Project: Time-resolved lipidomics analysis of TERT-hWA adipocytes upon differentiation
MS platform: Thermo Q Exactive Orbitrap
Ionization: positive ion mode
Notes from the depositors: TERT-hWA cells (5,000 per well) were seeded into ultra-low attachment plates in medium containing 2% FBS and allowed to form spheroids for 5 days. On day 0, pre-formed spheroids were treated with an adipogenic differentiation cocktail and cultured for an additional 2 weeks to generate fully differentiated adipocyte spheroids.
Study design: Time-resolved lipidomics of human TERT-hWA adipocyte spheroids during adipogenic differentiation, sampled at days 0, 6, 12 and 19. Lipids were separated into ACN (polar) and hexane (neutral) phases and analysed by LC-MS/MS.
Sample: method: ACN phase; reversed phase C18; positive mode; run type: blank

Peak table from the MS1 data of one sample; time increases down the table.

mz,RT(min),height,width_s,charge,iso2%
341.1954,0.99,5.0e4,19,-,-
336.2021,0.99,4.1e4,19,-,-
256.1909,1.04,1.3e5,16,-,-
386.2545,1.04,1.3e5,24,-,-
344.2798,1.04,1.3e5,11,-,-
257.2115,1.04,1.2e5,8,-,-
254.2481,1.04,1.2e5,8,-,-
304.1763,1.04,1.2e5,13,-,-
344.2435,1.04,1.2e5,11,-,-
368.3163,1.04,1.1e5,8,-,-
270.2431,1.04,1.1e5,13,-,-
284.2223,1.04,1.0e5,16,-,-
318.2277,1.04,9.8e4,40,-,-
295.2271,1.04,9.8e4,24,-,-
376.3059,1.04,9.1e4,8,-,-
352.2850,1.04,8.9e4,8,-,-
305.2475,1.04,8.8e4,8,-,-
388.2697,1.04,8.2e4,32,-,-
271.2271,1.04,7.2e4,16,-,-
332.2069,1.04,7.1e4,24,-,-
504.3204,1.04,6.9e4,8,-,-
370.2955,1.04,6.8e4,11,-,-
293.2106,1.04,6.8e4,43,-,-
366.3005,1.04,6.5e4,8,-,-
354.2643,1.04,6.5e4,35,-,-
305.2109,1.04,6.2e4,8,-,-
370.2226,1.04,6.0e4,19,-,-
277.2163,1.04,5.2e4,24,-,-
291.1947,1.04,5.2e4,13,-,-
326.2691,1.04,4.9e4,43,-,-
376.2335,1.04,4.4e4,22,-,-
352.2491,1.04,4.3e4,35,-,-
276.1809,1.08,6.7e4,32,-,-
360.2382,1.08,6.1e4,29,-,-
266.1388,1.08,5.0e4,19,-,-
314.7797,1.13,1.3e5,32,-,-
316.7767,1.13,9.0e4,24,-,-
254.8239,1.13,8.5e4,32,-,-
396.7555,1.13,7.7e4,40,-,-
324.7352,1.13,6.8e4,24,-,-
382.6939,1.13,6.6e4,19,-,-
514.6702,1.13,6.4e4,27,-,-
372.7384,1.13,6.1e4,27,-,-
374.7355,1.13,5.3e4,24,-,-
308.7627,1.13,5.3e4,19,-,-
384.6910,1.13,5.2e4,19,-,-
258.8181,1.13,5.2e4,27,-,-
322.7383,1.13,4.9e4,19,-,-
326.7321,1.13,4.2e4,27,-,-
574.6256,1.13,3.9e4,27,-,-
306.7658,1.13,3.4e4,19,-,-
310.7598,1.13,3.4e4,13,-,-
498.6117,1.13,2.6e4,13,-,-
338.7967,1.17,1.2e5,51,-,-
282.8350,1.17,1.2e5,112,-,-
340.7937,1.17,1.1e5,62,-,-
456.7112,1.17,9.2e4,37,-,-
454.7143,1.17,6.0e4,32,-,-
458.7086,1.17,5.8e4,38,-,-
516.6675,1.17,5.0e4,21,-,-
572.6288,1.17,5.0e4,19,-,-
303.1955,1.17,4.8e4,11,-,-
250.8041,1.17,4.3e4,13,-,-
442.6501,1.17,4.0e4,19,-,-
426.6775,1.17,3.8e4,13,-,-
266.7765,1.17,3.6e4,21,-,-
380.6969,1.17,3.6e4,16,-,-
408.7081,1.17,3.3e4,29,-,-
484.6361,1.17,3.2e4,13,-,-
370.7415,1.17,3.1e4,21,-,-
368.8224,1.17,2.9e4,64,-,-
400.7671,1.17,2.9e4,32,-,-
426.7806,1.17,2.8e4,11,-,-
482.6391,1.17,2.8e4,11,-,-
376.2697,1.22,1.1e5,21,-,-
398.7525,1.22,9.3e4,40,-,-
364.2335,1.22,6.1e4,29,-,-
342.7904,1.22,4.0e4,46,-,-
284.8497,1.22,3.0e4,94,-,-
263.2008,1.22,2.9e4,16,-,-
393.2864,1.22,2.9e4,120,-,-
376.7324,1.22,2.5e4,11,-,-
630.5873,1.22,2.1e4,16,-,-
488.6564,1.22,2.1e4,13,-,-
256.8210,1.26,9.9e4,35,-,-
315.1360,1.26,7.5e4,11,-,-
430.6973,1.26,5.7e4,29,-,-
432.6944,1.26,5.4e4,29,-,-
283.2269,1.26,4.5e4,54,-,-
466.6669,1.26,3.4e4,29,-,-
350.7494,1.26,2.7e4,29,-,-
434.6915,1.26,2.5e4,21,-,-
388.3062,1.26,2.5e4,27,-,-
392.2652,1.26,2.4e4,21,-,-
468.6641,1.26,2.2e4,16,-,-
372.2749,1.31,1.0e5,19,-,-
271.1697,1.31,8.3e4,19,-,-
402.2858,1.31,8.0e4,13,-,-
285.1852,1.31,7.6e4,21,-,-
257.0998,1.31,6.1e4,13,-,-
400.7492,1.31,4.5e4,40,-,-
290.7937,1.31,4.5e4,51,-,-
406.7112,1.31,3.1e4,32,-,-
352.2334,1.31,2.5e4,21,-,-
490.6534,1.31,2.5e4,19,-,-
328.2484,1.35,1.3e5,16,-,-
262.8882,1.35,1.3e5,190,-,-
344.1050,1.35,1.1e5,11,-,-
364.8107,1.35,8.5e4,177,-,-
368.2435,1.35,6.9e4,13,-,-
299.1759,1.35,6.8e4,13,-,-
414.2855,1.35,6.1e4,19,-,-
306.2641,1.35,5.1e4,11,-,-
404.2650,1.35,3.2e4,21,-,-
334.2744,1.35,2.9e4,35,-,-
402.3220,1.35,2.8e4,56,-,-
300.2783,1.35,2.8e4,38,-,-
290.1348,1.35,2.4e4,61,-,-
308.2075,1.35,2.4e4,21,-,-
428.1989,1.35,2.3e4,24,-,-
348.2743,1.39,9.6e4,19,-,-
790.5892,1.39,3.6e4,11,-,-
416.3017,1.39,2.6e4,27,-,-
361.3146,1.39,2.5e4,13,-,-
382.7675,1.39,2.2e4,32,-,-
466.7406,1.39,2.0e4,13,-,-
285.2428,1.39,1.8e4,21,-,-
334.2229,1.44,1.2e5,11,-,-
287.2005,1.44,6.8e4,29,-,-
422.7696,1.44,5.5e4,115,-,-
328.2849,1.44,4.7e4,83,-,-
280.2485,1.44,4.4e4,19,-,-
332.2587,1.44,4.3e4,13,-,-
273.8614,1.44,4.3e4,94,-,-
362.2540,1.44,4.2e4,43,-,-
322.8115,1.44,3.2e4,64,-,-
348.7524,1.44,2.8e4,40,-,-
342.1701,1.44,2.4e4,13,-,-
408.2599,1.44,2.0e4,27,-,-
266.2119,1.48,1.3e5,11,-,-
406.7844,1.48,5.2e4,129,-,-
424.7665,1.48,4.3e4,43,-,-
324.8085,1.48,4.1e4,80,-,-
302.1544,1.48,3.1e4,11,-,-
480.7287,1.48,3.0e4,46,-,-
540.6846,1.48,2.9e4,27,-,-
271.2058,1.48,2.5e4,19,-,-
309.2426,1.48,1.6e4,14,-,-
299.1621,1.53,1.3e5,11,-,-
308.2224,1.53,1.2e5,11,-,-
365.1364,1.53,1.1e5,11,-,-
364.2849,1.53,1.0e5,11,-,-
366.2643,1.53,7.2e4,14,-,-
336.2539,1.53,5.1e4,16,-,-
408.7812,1.53,4.5e4,163,-,-
271.1155,1.53,3.1e4,14,-,-
361.1989,1.53,3.0e4,11,-,-
364.3057,1.53,2.7e4,75,-,-
326.8232,1.53,2.6e4,22,-,-
390.7990,1.53,2.5e4,105,-,-
426.8017,1.53,2.5e4,86,-,-
286.2744,1.57,4.3e4,51,-,-
366.8072,1.57,3.1e4,136,-,-
284.8379,1.57,2.8e4,78,-,-
258.2432,1.57,2.6e4,51,-,-
266.8499,1.57,2.0e4,14,-,-
432.7251,1.57,2.0e4,27,-,-
265.2167,1.62,1.3e5,14,-,-
289.1783,1.62,8.9e4,16,-,-
310.2745,1.62,8.1e4,11,-,-
369.3479,1.62,5.3e4,14,-,-
340.2848,1.62,5.0e4,78,-,-
358.3432,1.62,4.7e4,16,-,-
378.3218,1.62,4.7e4,29,-,-
354.3005,1.62,3.9e4,32,-,-
428.3014,1.62,2.7e4,24,-,-
261.2217,1.62,2.7e4,51,-,-
413.3745,1.62,2.2e4,14,-,-
654.3331,1.62,1.7e4,16,-,-
294.2431,1.66,5.7e4,14,-,-
342.8287,1.66,3.2e4,102,-,-
430.3170,1.66,2.7e4,29,-,-
345.2402,1.66,2.5e4,22,-,-
420.2600,1.66,2.3e4,40,-,-
374.7661,1.66,2.1e4,43,-,-
529.3830,1.71,7.8e4,16,-,-
343.2592,1.71,7.7e4,14,-,-
342.3006,1.71,7.2e4,182,-,-
278.8936,1.71,6.8e4,161,-,-
551.3964,1.71,4.6e4,13,-,-
390.2854,1.71,3.7e4,35,-,-
392.7961,1.71,3.1e4,158,-,-
416.3740,1.71,2.0e4,27,-,-
296.2587,1.71,1.9e4,19,-,-
507.3699,1.75,1.2e5,16,2,-
314.3056,1.75,4.8e4,64,-,-
394.2959,1.75,2.1e4,22,-,-
277.2377,1.75,1.9e4,11,-,-
537.1670,1.75,1.8e4,43,-,-
269.2100,1.80,1.1e5,43,-,-
356.2071,1.80,3.4e4,11,-,-
382.8375,1.80,3.1e4,139,-,-
267.2321,1.80,2.3e4,38,-,-
280.8905,1.80,2.0e4,22,-,-
492.3173,1.84,1.0e5,11,-,-
340.2615,1.84,8.6e4,11,-,-
464.2860,1.84,6.8e4,11,-,-
908.6523,1.84,6.0e4,13,-,-
320.2586,1.84,4.6e4,32,-,-
365.8158,1.84,2.5e4,62,-,-
285.9641,1.84,2.1e4,40,-,-
323.1894,1.84,1.9e4,16,-,-
265.1438,1.89,1.2e5,11,-,-
864.6265,1.89,1.2e5,16,1,-
342.1680,1.89,1.1e5,8,-,-
352.2484,1.89,9.4e4,11,-,-
310.2015,1.89,7.0e4,11,-,-
491.3748,1.89,4.2e4,11,-,-
746.5273,1.89,3.6e4,16,-,-
484.3854,1.89,2.8e4,13,-,-
286.8341,1.89,2.3e4,32,-,-
356.3890,1.89,2.0e4,27,-,-
306.8520,1.93,1.3e5,277,-,-
281.1730,1.93,1.1e5,11,-,-
658.4748,1.93,6.8e4,19,-,-
702.5008,1.93,5.4e4,19,-,-
350.3061,1.93,3.4e4,13,-,-
440.3592,1.93,3.4e4,27,-,-
392.2653,1.93,3.2e4,75,-,-
336.8518,1.93,2.8e4,99,-,-
352.8245,1.93,2.8e4,86,-,-
424.3063,1.93,2.6e4,24,-,-
299.2584,1.93,2.4e4,48,-,-
273.2215,1.93,2.3e4,22,-,-
294.1704,1.93,2.0e4,27,-,-
397.3041,1.98,6.5e4,16,-,-
336.1954,1.98,5.9e4,21,-,-
396.3327,1.98,5.4e4,19,-,-
614.4481,2.02,1.2e5,22,1,-
386.2906,2.02,1.2e5,16,-,-
275.2374,2.02,3.6e4,13,-,-
488.3589,2.02,3.5e4,22,-,-
810.5580,2.02,3.5e4,11,-,-
301.2933,2.02,2.6e4,35,-,-
352.3061,2.06,9.6e4,27,-,-
426.3220,2.06,7.5e4,16,-,-
398.2905,2.06,6.1e4,16,-,-
404.8204,2.06,4.9e4,214,-,-
444.3324,2.06,4.9e4,24,-,-
372.3111,2.06,4.5e4,59,-,-
338.3057,2.06,3.7e4,19,-,-
327.2168,2.06,3.1e4,22,-,-
335.2791,2.06,2.5e4,11,-,-
348.8256,2.11,6.9e4,490,-,-
766.5318,2.11,6.3e4,16,1,-
331.2261,2.11,4.7e4,16,-,-
394.2592,2.11,3.1e4,32,-,-
299.2009,2.11,2.9e4,13,-,-
458.7866,2.11,2.2e4,19,-,-
722.5056,2.15,1.4e5,19,1,-
305.2688,2.15,1.2e5,19,-,-
332.3313,2.15,6.1e4,19,-,-
309.2835,2.15,5.2e4,40,-,-
392.3138,2.15,4.4e4,35,-,-
293.2883,2.15,4.3e4,37,-,-
374.3268,2.15,3.0e4,78,-,-
428.1990,2.15,1.9e4,16,-,-
401.2326,2.20,5.8e4,11,-,-
466.3747,2.20,5.0e4,21,-,-
418.2591,2.20,4.7e4,11,-,-
383.2218,2.20,4.1e4,13,-,-
362.8661,2.20,3.7e4,190,-,-
381.2063,2.20,3.5e4,11,-,-
306.1913,2.20,2.0e4,29,-,-
340.2485,2.24,1.4e5,11,-,-
434.1702,2.24,1.1e5,24,1,-
329.2113,2.24,9.9e4,13,-,-
374.2902,2.24,8.5e4,16,-,-
261.2427,2.24,8.2e4,27,-,-
389.1121,2.24,7.2e4,24,1,35
356.2431,2.24,5.9e4,8,-,-
267.1597,2.24,5.2e4,24,-,-
415.3898,2.24,5.2e4,35,-,-
339.2529,2.24,3.5e4,48,-,-
411.0942,2.24,3.4e4,30,-,-
388.2697,2.24,3.2e4,13,-,-
412.3066,2.24,3.0e4,62,-,-
258.2795,2.24,2.8e4,13,-,-
298.2744,2.24,2.4e4,56,-,-
422.3481,2.29,1.4e5,19,1,-
376.2850,2.29,6.6e4,13,-,-
278.2693,2.29,4.5e4,64,-,-
529.3835,2.29,4.4e4,13,-,-
411.1724,2.29,1.8e4,21,-,-
808.5417,2.33,8.4e4,11,-,-
507.3699,2.33,5.2e4,13,-,-
350.8224,2.33,5.1e4,370,-,-
279.1956,2.33,4.8e4,13,-,-
498.4006,2.33,4.0e4,21,-,-
542.4272,2.33,3.8e4,19,-,-
460.7836,2.33,2.6e4,142,-,-
470.3506,2.33,2.3e4,35,-,-
466.7404,2.33,2.1e4,21,-,-
329.2448,2.33,2.0e4,16,-,-
629.3702,2.33,1.9e4,32,-,-
764.5160,2.38,1.0e5,11,-,-
350.2905,2.38,6.7e4,24,-,-
420.2602,2.38,5.8e4,13,-,-
485.3572,2.38,5.5e4,13,-,-
370.3320,2.38,5.3e4,56,-,-
352.3212,2.38,3.7e4,24,-,-
283.1755,2.38,3.0e4,19,-,-
285.0639,2.38,2.8e4,134,-,-
418.2956,2.38,2.6e4,24,-,-
294.1916,2.38,2.1e4,48,-,-
404.2652,2.38,2.1e4,32,-,-
481.3568,2.38,2.1e4,24,-,-
266.1390,2.38,2.0e4,19,-,-
530.4057,2.42,1.3e5,19,1,-
429.3191,2.42,9.8e4,16,-,-
628.4636,2.42,7.2e4,13,-,-
463.3434,2.42,6.9e4,13,2,-
507.3302,2.42,5.2e4,16,-,-
407.3368,2.42,4.5e4,13,-,-
454.3747,2.42,4.1e4,21,-,-
346.8805,2.42,4.1e4,203,-,-
372.3477,2.42,3.1e4,120,-,-
394.2961,2.42,2.6e4,19,-,-
324.2899,2.42,2.6e4,24,-,-
368.8098,2.42,2.4e4,96,-,-
528.7716,2.42,2.3e4,19,-,-
436.7977,2.42,2.3e4,99,-,-
720.4900,2.46,9.4e4,11,-,-
323.2218,2.46,9.4e4,13,-,-
453.3986,2.46,8.7e4,21,-,-
441.3324,2.46,6.7e4,16,2,-
369.2641,2.46,4.4e4,11,-,-
864.6259,2.46,3.4e4,11,-,-
410.3481,2.46,3.3e4,32,-,-
504.7843,2.46,2.2e4,29,-,-
584.4376,2.51,1.1e5,11,-,-
480.3538,2.51,8.2e4,271,-,-
294.8660,2.51,7.8e4,155,-,-
463.3033,2.51,7.8e4,16,-,-
419.3167,2.51,7.3e4,16,2,-
385.2929,2.51,6.4e4,13,-,-
820.5997,2.51,5.2e4,13,-,-
366.3220,2.51,3.7e4,19,-,-
280.2123,2.51,3.1e4,214,-,-
293.2478,2.51,2.5e4,29,-,-
348.3108,2.51,2.4e4,30,-,-
488.7984,2.51,2.3e4,96,-,-
287.2220,2.55,1.2e5,30,-,-
419.2771,2.55,9.6e4,16,-,-
309.2043,2.55,9.4e4,22,-,-
676.4641,2.55,5.6e4,11,-,-
336.2906,2.55,3.6e4,59,-,-
376.3427,2.55,3.4e4,13,-,-
296.8628,2.55,2.8e4,86,-,-
318.1663,2.55,2.7e4,147,-,-
300.8224,2.55,2.4e4,115,-,-
301.9004,2.55,2.3e4,24,-,-
308.2073,2.55,2.1e4,40,-,-
790.5885,2.55,2.1e4,35,-,-
287.2007,2.55,1.8e4,19,-,-
304.8947,2.60,1.1e5,263,-,-
776.5736,2.60,9.2e4,16,1,-
311.2215,2.60,7.9e4,13,-,-
341.2666,2.60,7.6e4,19,-,-
353.2676,2.60,6.8e4,21,-,-
476.7690,2.60,2.6e4,72,-,-
375.2509,2.64,1.1e5,16,-,-
368.3164,2.64,6.1e4,22,-,-
265.1802,2.64,5.9e4,14,-,-
413.3742,2.64,5.6e4,19,-,-
390.2985,2.64,5.3e4,22,-,-
632.4379,2.64,3.8e4,22,-,-
420.8119,2.64,2.8e4,150,-,-
604.4423,2.64,2.8e4,11,-,-
474.7722,2.64,2.5e4,187,-,-
287.1545,2.64,2.4e4,16,-,-
350.3060,2.64,2.3e4,32,-,-
408.2600,2.64,2.0e4,43,-,-
350.2541,2.64,1.9e4,27,-,-
330.3006,2.69,4.7e4,185,-,-
352.2483,2.69,4.3e4,24,-,-
299.2584,2.69,3.5e4,139,-,-
276.2619,2.69,3.1e4,24,-,-
321.2059,2.69,2.5e4,14,-,-
302.2693,2.69,2.4e4,19,-,-
336.2383,2.69,2.0e4,16,-,-
702.5374,2.73,5.4e4,83,-,-
285.2428,2.73,3.9e4,48,-,-
253.2161,2.73,2.1e4,72,-,-
516.3904,2.78,6.6e4,16,-,-
311.2948,2.78,3.2e4,35,-,-
294.8785,2.78,2.6e4,123,-,-
405.2641,2.78,2.2e4,78,-,-
344.2799,2.78,1.9e4,29,-,-
482.3706,2.82,3.7e4,13,-,-
